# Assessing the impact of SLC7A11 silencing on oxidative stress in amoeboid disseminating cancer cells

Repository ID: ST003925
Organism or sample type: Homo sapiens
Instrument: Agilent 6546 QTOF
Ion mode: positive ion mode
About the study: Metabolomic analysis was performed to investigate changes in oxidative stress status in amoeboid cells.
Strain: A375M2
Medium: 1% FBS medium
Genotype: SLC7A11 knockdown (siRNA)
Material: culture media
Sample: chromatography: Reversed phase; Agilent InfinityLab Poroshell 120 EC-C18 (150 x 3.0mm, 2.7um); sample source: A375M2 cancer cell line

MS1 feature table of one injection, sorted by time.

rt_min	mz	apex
7.49	391.114	1.9e4
7.49	389.104	1.7e4
7.49	367.122	1.5e4
7.49	152.069	1.0e4
7.49	431.106	1.0e4
7.49	498.930	9.2e3
7.49	293.042	8.7e3
7.49	338.107	8.6e3
7.49	337.145	8.5e3
7.49	215.137	8.0e3
7.49	154.047	7.3e3
7.49	658.239	6.5e3
7.51	239.112	3.1e4
7.51	681.254	1.8e4
7.51	261.093	1.3e4
7.51	102.925	1.2e4
7.51	156.100	1.2e4
7.51	174.057	1.0e4
7.51	313.137	9.6e3
7.51	298.868	7.3e3
7.51	557.245	7.2e3
7.51	295.138	7.1e3
7.52	177.101	4.3e4
7.52	826.214	3.8e4
7.52	118.920	3.6e4
7.52	404.167	3.6e4
7.52	169.096	3.2e4
7.52	402.620	3.1e4
7.52	122.095	2.9e4
7.52	158.959	2.9e4
7.52	426.149	2.7e4
7.52	167.091	2.4e4
7.52	253.116	2.3e4
7.52	176.970	1.8e4
7.52	236.898	1.7e4
7.52	421.593	1.5e4
7.52	308.581	1.4e4
7.52	116.940	1.2e4
7.52	842.179	1.2e4
7.52	428.826	1.2e4
7.52	550.145	1.2e4
7.52	116.069	1.1e4
7.52	198.939	1.1e4
7.52	1018.142	1.1e4
7.52	803.232	9.4e3
7.52	675.192	8.4e3
7.52	180.928	8.3e3
7.52	218.938	7.9e3
7.52	237.083	7.5e3
7.52	246.933	6.7e3
7.52	810.322	6.7e3
7.54	183.111	3.5e4
7.54	360.124	2.9e4
7.54	198.072	2.9e4
7.54	115.053	2.3e4
7.54	142.064	1.5e4
7.54	569.157	9.0e3
7.54	105.069	8.3e3
7.54	161.086	7.0e3
7.54	372.142	6.7e3
7.54	103.053	6.5e3
7.56	132.080	4.3e4
7.56	486.239	3.2e4
7.56	143.072	2.9e4
7.56	144.046	2.7e4
7.56	235.073	2.4e4
7.56	117.056	1.9e4
7.56	942.149	1.8e4
7.56	113.028	1.8e4
7.56	343.090	1.6e4
7.56	358.194	8.5e3
7.56	176.090	7.4e3
7.56	190.015	6.9e3
7.57	958.117	3.8e4
7.57	291.098	3.1e4
7.57	112.075	2.0e4
7.57	218.079	1.5e4
7.57	392.082	1.3e4
7.57	784.155	1.2e4
7.57	920.170	1.2e4
7.57	225.121	1.1e4
7.57	204.085	9.2e3
7.59	160.041	2.1e4
7.59	1509.389	1.8e4
7.59	279.568	1.8e4
7.59	272.122	1.8e4
7.59	202.081	1.6e4
7.59	556.131	1.6e4
7.59	1525.355	1.3e4
7.59	229.153	1.2e4
7.59	243.132	1.0e4
7.59	1663.370	9.7e3
7.59	114.036	7.6e3
7.59	342.091	7.5e3
7.59	1511.386	7.1e3
7.61	142.031	4.9e4
7.61	306.096	4.8e4
7.61	684.184	4.3e4
7.61	260.088	2.5e4
7.61	289.087	2.0e4
